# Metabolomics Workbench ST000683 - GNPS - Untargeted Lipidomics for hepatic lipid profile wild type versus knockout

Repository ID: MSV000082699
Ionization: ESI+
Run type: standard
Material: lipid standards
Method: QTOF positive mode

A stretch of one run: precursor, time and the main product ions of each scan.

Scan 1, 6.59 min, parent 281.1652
151.0284 = 100.0
150.0265 = 85.1
149.0236 = 53.2
281.1651 = 26.0
207.0927 = 20.6
206.0898 = 9.1
205.0865 = 4.8
121.0311 = 4.2
122.0341 = 4.0
123.0383 = 2.5

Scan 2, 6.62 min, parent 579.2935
301.1416 = 100.0
579.2950 = 19.1

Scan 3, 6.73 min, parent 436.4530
436.4487 = 100.0
354.3725 = 24.1
377.1238 = 10.9
419.3014 = 4.3
149.0210 = 2.8
419.3254 = 2.4
391.2835 = 2.3
261.0407 = 2.1
217.0486 = 1.6
88.1114 = 1.2
419.3742 = 1.2
419.3606 = 1.2
401.3333 = 1.1
113.0558 = 0.8
57.0712 = 0.7
235.0681 = 0.7
395.1383 = 0.7
376.8877 = 0.7
354.3397 = 0.6
335.1613 = 0.6
158.1512 = 0.6

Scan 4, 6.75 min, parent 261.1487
98.9766 = 100.0
158.9945 = 42.4
139.9996 = 39.1
160.0369 = 34.8
159.0349 = 34.7
99.9810 = 21.4
201.0466 = 17.4
159.9957 = 15.5
140.9871 = 14.5
141.0391 = 14.5
200.0228 = 4.3
71.9627 = 2.6

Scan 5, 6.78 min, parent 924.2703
924.2666 = 100.0
355.0663 = 16.9
445.1201 = 14.3
371.0963 = 12.3
429.0837 = 8.0
429.1032 = 7.5
565.5147 = 5.6
820.4559 = 4.9
341.0144 = 4.9
281.0532 = 4.7
267.0040 = 4.3
889.2422 = 4.3
519.1367 = 3.5
864.4112 = 3.0
889.2010 = 2.6
880.4349 = 2.5
297.0800 = 2.4
503.1063 = 2.0
463.1263 = 1.8
889.2162 = 1.7
864.3458 = 1.5
653.2437 = 1.3

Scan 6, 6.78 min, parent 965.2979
965.2960 = 100.0
905.4155 = 16.3
929.5239 = 5.3
905.4912 = 5.2
904.1581 = 4.2
893.8831 = 4.1
59.0647 = 3.3
845.4333 = 3.0
505.2496 = 2.3
904.7609 = 2.1
219.0793 = 2.0
903.4898 = 1.0

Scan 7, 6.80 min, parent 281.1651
151.0273 = 100.0
150.0261 = 88.4
149.0236 = 53.5
281.1651 = 23.2
207.0920 = 18.5
206.0871 = 8.1
122.0303 = 4.8
121.0253 = 4.4
205.0857 = 4.3
123.0336 = 3.3
219.0884 = 2.5
93.0343 = 2.2

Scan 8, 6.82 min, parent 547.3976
305.1416 = 100.0
547.3994 = 98.9
529.4518 = 14.0
323.1422 = 12.1
193.0104 = 11.3
435.2709 = 6.3
269.1316 = 5.0
404.2379 = 4.6
512.4001 = 3.4
435.2900 = 3.2

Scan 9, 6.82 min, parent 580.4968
301.1412 = 100.0
302.1451 = 94.8
563.4604 = 14.1
517.4580 = 11.8
293.1696 = 7.5
545.4615 = 6.3
563.4998 = 4.7
282.2708 = 4.3
275.1690 = 4.2
254.2546 = 3.5
522.4957 = 3.3
59.0621 = 2.6
563.4412 = 2.6
544.5176 = 2.5
247.1560 = 2.3

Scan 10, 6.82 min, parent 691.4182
413.2651 = 100.0
691.4174 = 39.0
301.1408 = 31.4

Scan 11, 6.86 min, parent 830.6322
830.6297 = 100.0
483.3648 = 16.7
227.1287 = 6.6
399.2367 = 6.1
637.4684 = 5.4
467.3693 = 4.7
397.2197 = 3.5
743.4550 = 3.5
381.2172 = 2.7
171.1026 = 2.1
440.4775 = 2.1
743.4987 = 2.0
451.2249 = 1.6
415.2224 = 1.4
415.2440 = 1.4
653.4534 = 1.3
635.4525 = 1.2
239.2378 = 1.2
511.4052 = 1.0
743.4330 = 1.0
653.4701 = 0.9
795.5766 = 0.9

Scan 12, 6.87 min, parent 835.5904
835.5962 = 100.0
715.4567 = 68.7
775.4542 = 12.4
677.4517 = 10.0
445.2075 = 8.9
789.5699 = 8.4
693.4559 = 6.9
775.4016 = 6.7
775.4926 = 5.8
737.4568 = 3.3
564.3665 = 3.1
461.3630 = 3.1
716.4630 = 3.1
663.4380 = 2.9
505.3484 = 2.8
648.4689 = 2.8
776.4980 = 2.3
565.1705 = 2.1
381.1486 = 2.1
647.4417 = 2.1
589.4525 = 2.0
437.2144 = 1.9

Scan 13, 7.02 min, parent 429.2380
429.2407 = 100.0
59.0642 = 4.7
393.2129 = 3.3
383.3235 = 3.0
219.0833 = 2.5
412.3424 = 2.4
88.1102 = 1.6
412.1824 = 1.5
341.0155 = 1.4
311.0208 = 1.3
301.1391 = 1.3
281.0232 = 1.3
89.1189 = 0.9
412.3945 = 0.8
102.1273 = 0.8
295.1926 = 0.7

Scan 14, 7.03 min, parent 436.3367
354.3746 = 100.0
436.3343 = 49.9
377.1282 = 45.1
419.3074 = 26.3
261.0469 = 24.7
149.0257 = 19.0
217.0551 = 9.3
376.0110 = 8.7
419.3743 = 8.4
326.3477 = 7.4
419.3287 = 7.1
395.0987 = 5.1
59.0616 = 4.8
275.1603 = 4.3
378.1268 = 4.0
375.9563 = 4.0
353.2322 = 3.9
427.7968 = 3.2
334.9451 = 2.8
158.1266 = 2.6
57.0735 = 2.3

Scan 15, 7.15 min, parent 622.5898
71.0616 = 100.0
622.5991 = 92.6
534.5310 = 63.3
605.4926 = 60.4
536.5414 = 13.1
534.5123 = 13.1
527.2131 = 6.5
59.0668 = 4.4

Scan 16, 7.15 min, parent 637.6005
637.5946 = 100.0
86.0712 = 29.7
536.5283 = 13.4
534.5185 = 9.4
518.5245 = 7.3
536.5078 = 6.7
86.1018 = 6.5
538.5195 = 6.0
517.5046 = 5.8
517.5463 = 5.8
535.5350 = 4.4
295.2809 = 3.3
518.5004 = 2.9
69.0702 = 2.1
59.0611 = 0.7

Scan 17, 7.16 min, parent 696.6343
581.5417 = 100.0
696.6304 = 31.7
145.1084 = 31.2
579.5279 = 7.7
679.4860 = 4.5
579.5566 = 3.5
577.5334 = 3.4
679.5449 = 3.3
535.5153 = 3.2
112.0870 = 2.5
408.2602 = 2.4
580.5218 = 2.3
264.2734 = 2.2

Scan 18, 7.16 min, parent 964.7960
574.5164 = 100.0
964.7936 = 55.0
413.2664 = 19.3

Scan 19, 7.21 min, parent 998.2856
998.2894 = 100.0
371.1018 = 15.1
355.0703 = 14.7
429.0892 = 11.5
445.1205 = 10.5
963.2527 = 10.3
503.1076 = 6.1
341.0180 = 5.3
281.0522 = 4.8
519.1380 = 2.2
266.9995 = 1.7
223.0623 = 1.0
297.0814 = 0.9
415.0374 = 0.9
221.0851 = 0.7
947.2189 = 0.6
725.1652 = 0.6

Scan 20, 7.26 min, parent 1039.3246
1039.3163 = 100.0
784.5809 = 15.7
762.5859 = 6.1
742.5203 = 5.0
743.5461 = 3.5
785.5846 = 3.3
762.6334 = 3.0
742.5494 = 2.9
574.5224 = 2.9
763.5698 = 2.5
59.0619 = 2.3
979.4800 = 2.2
601.5201 = 2.1
574.4999 = 2.0
785.5588 = 1.9
764.5129 = 1.9
487.4519 = 1.7
785.6021 = 1.5
725.5115 = 1.3
575.4865 = 1.3
1009.5119 = 1.1
995.5601 = 1.1

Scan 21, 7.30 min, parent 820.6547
762.5994 = 100.0
820.6539 = 19.6
184.0732 = 11.3

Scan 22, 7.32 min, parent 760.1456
579.5364 = 100.0
492.3439 = 18.2
445.1975 = 15.6
603.9078 = 15.5
739.0456 = 13.6
492.3245 = 13.0
739.0065 = 12.8
625.4171 = 12.2
671.3022 = 11.2
492.3619 = 10.2
628.2839 = 9.2
628.2564 = 8.3
715.4680 = 8.2
569.1887 = 7.9
715.4460 = 7.5
758.4882 = 6.6
717.4702 = 5.9
184.0713 = 5.6
758.4706 = 3.0
717.4380 = 2.9
717.4985 = 2.9
625.4504 = 2.8

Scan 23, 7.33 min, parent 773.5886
762.5997 = 100.0
773.5885 = 28.6
184.0735 = 17.5
763.6001 = 13.9
601.5122 = 9.0
725.5264 = 5.3
725.4993 = 2.8
602.5243 = 2.6
492.3451 = 2.5
579.5311 = 2.3
725.4774 = 2.3
726.5185 = 2.1
146.9824 = 2.1

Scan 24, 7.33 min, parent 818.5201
758.5010 = 100.0
818.5223 = 33.2
715.4565 = 15.7
445.2043 = 5.0
488.2440 = 2.9
776.5193 = 2.2

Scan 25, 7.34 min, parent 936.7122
762.6008 = 100.0
936.7133 = 96.8
184.0732 = 10.3

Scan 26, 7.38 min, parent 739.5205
579.5342 = 100.0
680.5021 = 83.9
556.5106 = 46.3
580.5362 = 36.3
475.2972 = 16.1
586.2329 = 15.8
629.2825 = 11.4
419.2314 = 10.2
581.5319 = 10.0
363.1770 = 9.8
445.2010 = 9.3
413.2670 = 8.1
543.1825 = 8.0
463.2129 = 7.7
722.5681 = 7.3
587.2183 = 7.2
721.5509 = 6.9
715.4693 = 6.1
679.5350 = 5.9
59.0639 = 5.9
581.5569 = 5.8
722.6091 = 5.7

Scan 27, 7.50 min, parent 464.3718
464.3691 = 100.0
74.0974 = 78.5
382.4090 = 24.4
343.0054 = 23.1
447.1219 = 17.6
462.8336 = 8.9
219.0833 = 8.2
59.0629 = 4.3
431.0927 = 2.9
147.0666 = 1.7

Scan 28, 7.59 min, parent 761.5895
761.5839 = 100.0
184.0732 = 8.3
579.5459 = 2.8
99.0911 = 2.3
505.3396 = 1.9
732.0001 = 0.9
663.4636 = 0.9
759.1563 = 0.7
97.0779 = 0.7

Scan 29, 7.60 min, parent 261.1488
98.9755 = 100.0
140.0048 = 32.6
201.0683 = 31.7
159.0362 = 27.9
160.0249 = 26.1
140.9991 = 18.4
99.9810 = 15.5
158.9922 = 13.0
200.0215 = 9.7
141.0421 = 8.2
220.0567 = 5.1
201.0559 = 4.9
200.0585 = 4.9
160.0409 = 4.4

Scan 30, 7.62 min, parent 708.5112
708.5100 = 100.0
663.4523 = 20.2
607.3885 = 11.0
551.3334 = 8.5
495.2647 = 6.9
439.2054 = 1.7
593.5095 = 1.5
706.2317 = 1.2
593.5707 = 0.7
648.2230 = 0.7

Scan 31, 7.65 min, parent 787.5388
787.5421 = 100.0
125.1077 = 18.8
686.4457 = 13.4
207.9941 = 3.1
728.5092 = 2.8
700.5027 = 2.1
685.4331 = 2.0
580.5415 = 2.0
602.5182 = 1.9
208.0061 = 1.6
727.5043 = 1.3
685.4526 = 1.3
397.2870 = 1.2
604.5290 = 1.1
580.5755 = 0.9
770.5912 = 0.8
727.4525 = 0.8
397.3180 = 0.8
603.5420 = 0.7
727.4747 = 0.7
728.5549 = 0.5
700.4758 = 0.5

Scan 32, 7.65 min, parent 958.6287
663.4539 = 100.0
680.4778 = 41.3
607.3934 = 13.1
958.6386 = 10.4
551.3336 = 5.9
495.2619 = 2.6

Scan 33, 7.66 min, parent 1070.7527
663.4517 = 100.0
680.4789 = 23.2
1070.7585 = 20.3
607.3930 = 9.6
551.3256 = 4.1
495.2608 = 3.9

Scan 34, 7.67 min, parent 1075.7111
685.4335 = 100.0
1075.7151 = 92.7
413.2634 = 14.5

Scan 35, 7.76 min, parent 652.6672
88.1127 = 100.0
297.2789 = 72.7
617.6023 = 47.2
565.5471 = 30.1
327.3488 = 22.9
574.7693 = 22.8
309.2879 = 22.3
261.1139 = 20.5
309.3301 = 11.1
311.2936 = 9.3

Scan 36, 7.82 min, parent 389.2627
372.3114 = 100.0
149.0235 = 69.2
129.0554 = 53.8
88.1096 = 26.0
301.1450 = 24.1
111.0918 = 22.4
372.3268 = 22.1
147.0614 = 20.8
372.2151 = 18.9
372.3400 = 18.9
148.0713 = 17.9
279.1473 = 16.4
345.0131 = 15.2
306.1398 = 12.9
101.0623 = 12.3
130.0550 = 11.2
149.0484 = 9.0
260.2024 = 7.9
263.0155 = 6.6
112.0460 = 5.2
111.0473 = 5.2
241.1806 = 3.8

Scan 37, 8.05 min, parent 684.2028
684.2025 = 100.0
429.0878 = 24.5
341.0174 = 15.3
355.0701 = 9.6
221.0830 = 4.2
281.0515 = 2.7
207.0310 = 2.3
266.9988 = 2.3
400.9833 = 2.1
147.0656 = 1.3
489.0542 = 1.0
295.1047 = 0.9
475.0102 = 0.7
324.9874 = 0.6
667.4745 = 0.6
445.1210 = 0.5
73.0479 = 0.5
371.0963 = 0.5

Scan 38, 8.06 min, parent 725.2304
665.4698 = 100.0
335.1274 = 35.9
643.5308 = 19.3
553.3275 = 18.9
413.2621 = 18.8
59.0626 = 16.1
609.4138 = 15.0
665.4305 = 14.5
664.4462 = 14.1
609.3785 = 14.1
552.3530 = 13.2
608.3831 = 10.9
413.2794 = 10.7
496.2671 = 9.1
608.4148 = 8.6
663.4432 = 8.4
664.4764 = 8.1
552.3263 = 6.6
496.2515 = 5.5
497.2660 = 5.2
553.3716 = 4.4
664.4659 = 4.2

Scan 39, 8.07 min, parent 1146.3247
1146.3232 = 100.0
429.0795 = 14.8
371.0978 = 13.3
355.0672 = 9.9
445.1245 = 9.9
1111.2789 = 6.9
1086.4231 = 5.9
341.0182 = 5.0
503.0902 = 3.9
281.0500 = 3.7
1086.9152 = 2.8
1116.2014 = 2.3
1023.7266 = 2.2
1111.2964 = 2.0
784.5797 = 1.9
1112.2604 = 1.7
1042.3870 = 1.7
1008.5624 = 1.6
503.1174 = 1.5
369.1206 = 1.3
1128.4905 = 1.2
1111.3121 = 1.1

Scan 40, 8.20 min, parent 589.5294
589.5247 = 100.0
59.0625 = 10.3
311.2618 = 0.6

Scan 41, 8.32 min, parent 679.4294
679.4333 = 100.0
511.2433 = 73.8
623.3698 = 33.0
567.3057 = 32.1
455.1808 = 11.6
581.5357 = 4.5
663.4484 = 2.8
399.1183 = 2.8

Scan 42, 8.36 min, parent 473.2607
473.2662 = 100.0
413.2652 = 60.9
301.1342 = 10.1
414.2789 = 9.4
59.0632 = 5.5
415.2731 = 5.3
219.0781 = 3.7
59.0691 = 3.5
436.8389 = 3.1
350.9785 = 2.8
417.2561 = 2.3
415.2979 = 2.3
413.3128 = 2.3
413.0202 = 2.3
413.1427 = 2.3
410.9861 = 2.3
410.9347 = 2.2
352.9995 = 2.1
195.0602 = 2.1
415.2188 = 1.5
413.2138 = 1.5
394.9801 = 1.5

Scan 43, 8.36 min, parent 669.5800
669.5890 = 100.0
651.6758 = 21.6
59.0625 = 20.5
413.2597 = 13.2

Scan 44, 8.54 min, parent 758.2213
758.2225 = 100.0
281.0511 = 14.8
503.1055 = 12.7
429.0888 = 7.7
341.0177 = 6.7
415.0371 = 4.6
355.0697 = 4.6
221.0844 = 3.1
147.0651 = 1.6
207.0317 = 1.3
326.9651 = 1.3
295.1021 = 0.8
266.9987 = 0.8
741.1934 = 0.6
755.8088 = 0.5

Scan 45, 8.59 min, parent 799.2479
799.2488 = 100.0
391.2810 = 6.8
392.2876 = 6.2
59.0633 = 6.1
636.6047 = 2.9
737.4583 = 1.7
149.0231 = 1.5
737.4321 = 1.2
739.4388 = 1.1
796.6947 = 0.8
150.0262 = 0.6
167.0358 = 0.6

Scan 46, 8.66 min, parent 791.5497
129.1023 = 100.0
606.5522 = 65.7
731.4437 = 41.2
731.8569 = 34.3
774.7223 = 30.6
606.5814 = 27.1
773.6373 = 27.1
184.0752 = 25.2
761.5213 = 24.5
685.4280 = 24.4
731.4220 = 20.6
632.5055 = 19.2
461.3447 = 19.1
87.0564 = 18.9
605.5605 = 18.7
604.4619 = 16.6
731.5081 = 16.0
175.1207 = 15.1
732.5738 = 13.7
731.2195 = 13.7
731.2828 = 13.7
676.6556 = 13.2

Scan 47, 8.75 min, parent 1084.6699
1067.6385 = 100.0
1011.5764 = 13.2
1084.6743 = 11.3
955.5207 = 7.0

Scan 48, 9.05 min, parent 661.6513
626.6129 = 100.0
661.6504 = 10.8
360.3504 = 7.1
346.3350 = 5.4
644.6257 = 2.1

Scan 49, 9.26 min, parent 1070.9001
1070.8932 = 100.0
680.6206 = 99.4
413.2656 = 89.9
663.4490 = 3.5
680.4860 = 2.1

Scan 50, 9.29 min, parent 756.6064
756.6073 = 100.0
696.5844 = 30.3
337.2414 = 17.2
397.2918 = 2.1
416.3051 = 1.0
636.5283 = 0.7

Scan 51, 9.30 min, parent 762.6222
680.6187 = 100.0
184.0730 = 16.8
702.6108 = 4.8

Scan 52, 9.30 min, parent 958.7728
680.6211 = 100.0
301.1405 = 23.6
663.4523 = 3.8
641.4517 = 3.0
639.4428 = 2.4

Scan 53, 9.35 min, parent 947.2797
947.2884 = 100.0
887.5871 = 2.6
59.0634 = 2.5
805.6054 = 1.6
912.5804 = 1.4
680.6191 = 1.4
887.6360 = 1.2
789.6222 = 1.1
884.6017 = 0.9
889.4463 = 0.8
887.2515 = 0.8
669.4647 = 0.8
911.5403 = 0.7
887.5161 = 0.7
887.6855 = 0.7
887.0524 = 0.6
880.5323 = 0.6
862.5848 = 0.6
789.5889 = 0.6
680.6464 = 0.5

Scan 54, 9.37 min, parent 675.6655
640.6288 = 100.0
360.3524 = 15.0
675.6660 = 12.6
658.6397 = 2.6

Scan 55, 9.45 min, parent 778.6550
743.6198 = 100.0
778.6584 = 94.0
473.3285 = 30.0
221.0476 = 18.4
725.6093 = 11.5
761.6260 = 10.0
461.2926 = 6.4
760.6438 = 3.9
193.0164 = 3.8
713.5768 = 3.6
237.0437 = 3.6
731.5845 = 2.9
489.3272 = 2.8
491.3372 = 2.8
209.0113 = 2.1
579.5323 = 2.1

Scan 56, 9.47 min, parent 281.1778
151.0280 = 100.0
150.0263 = 81.4
149.0230 = 56.4
207.0910 = 18.5
206.0885 = 6.8
122.0316 = 3.8
121.0285 = 3.7
205.0853 = 3.5
123.0338 = 3.3

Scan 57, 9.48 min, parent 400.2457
88.1135 = 100.0
311.2914 = 10.2
102.1262 = 8.2
341.0910 = 8.1
219.0804 = 6.0
383.3422 = 6.0
365.3257 = 5.2
339.9661 = 5.0
339.9807 = 4.7
383.3211 = 4.7
383.2975 = 4.0
382.2964 = 3.3
238.9536 = 3.1
338.9644 = 3.1
365.2392 = 2.6
359.0196 = 2.6
340.3583 = 2.5
340.3761 = 2.5
339.9220 = 2.5
339.9377 = 2.5
199.0786 = 2.4
311.3084 = 2.4

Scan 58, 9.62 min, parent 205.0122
149.0228 = 100.0
188.0705 = 19.1
205.0136 = 13.2
146.0601 = 10.3
118.0652 = 6.7
121.0291 = 5.9
163.9681 = 5.5
144.0813 = 2.7
143.0746 = 2.3

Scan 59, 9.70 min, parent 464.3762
464.3718 = 100.0
74.0982 = 62.6
447.1187 = 6.9
88.1121 = 5.5
447.3404 = 3.5
377.2271 = 3.5
431.0885 = 3.0
343.0146 = 2.9
447.3918 = 2.5
341.0033 = 2.0
149.0213 = 1.9
391.2774 = 1.9
239.1518 = 1.8
223.0662 = 1.8
102.1286 = 1.7
279.1581 = 1.6
447.3565 = 1.3

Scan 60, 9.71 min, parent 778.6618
778.6604 = 100.0
743.6180 = 77.9
473.3287 = 23.5
221.0479 = 15.1
507.4421 = 9.3
725.6108 = 8.4
761.6378 = 7.4
461.2928 = 4.4
535.4724 = 4.2
521.4578 = 3.4
193.0150 = 3.3
760.6448 = 2.9
713.5718 = 2.9
489.3247 = 2.7
491.3399 = 2.3
731.5908 = 2.1
533.4558 = 2.0
237.0418 = 2.0
519.4396 = 1.9
209.0123 = 1.8
